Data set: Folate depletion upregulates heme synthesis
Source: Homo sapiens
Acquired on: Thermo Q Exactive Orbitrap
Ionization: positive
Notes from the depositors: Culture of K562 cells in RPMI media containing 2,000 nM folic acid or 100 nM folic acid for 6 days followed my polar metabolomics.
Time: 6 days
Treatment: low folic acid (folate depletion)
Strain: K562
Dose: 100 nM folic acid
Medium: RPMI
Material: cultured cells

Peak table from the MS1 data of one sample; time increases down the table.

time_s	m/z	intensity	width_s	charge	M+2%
15	144.982	2.8e5	94	-	-
15	146.981	1.3e5	92	-	-
16	139.123	9.6e5	20	-	-
22	119.086	1.1e5	12	-	-
27	119.086	1.3e5	15	-	-
37	139.123	8.5e5	18	-	-
43	119.086	1.1e5	8	-	-
52	104.071	1.6e5	22	-	-
55	113.108	3.4e5	43	-	-
77	139.123	5.3e5	52	-	-
77	104.071	1.6e5	20	-	-
88	146.165	4.7e5	79	-	-
90	104.071	1.9e5	13	-	-
95	930.425	1.3e6	6	-	-
95	887.563	1.1e6	6	-	-
95	869.373	9.7e5	9	-	-
95	237.196	7.9e5	103	-	-
95	578.522	7.3e5	6	-	-
95	654.553	3.2e5	9	-	-
97	860.615	1.4e6	15	1	-
97	902.394	1.4e6	9	1	-
97	776.555	1.4e6	9	1	-
97	625.519	1.3e6	9	-	-
97	854.569	1.2e6	15	1	-
97	902.575	9.9e5	9	-	-
97	774.543	9.1e5	11	1	-
97	880.585	7.9e5	17	1	-
97	778.574	7.4e5	17	-	-
97	603.535	7.1e5	11	-	-
97	89.841	5.8e5	17	-	-
97	78.503	4.1e5	15	-	-
97	826.630	4.1e5	11	-	-
97	700.529	3.4e5	13	-	-
97	89.952	3.3e5	15	-	-
97	538.520	3.1e5	9	-	-
97	646.614	3.0e5	11	-	-
97	536.167	2.4e5	9	-	-
97	92.843	2.3e5	9	-	-
97	85.170	2.3e5	11	-	-
99	764.523	1.6e6	15	1	-
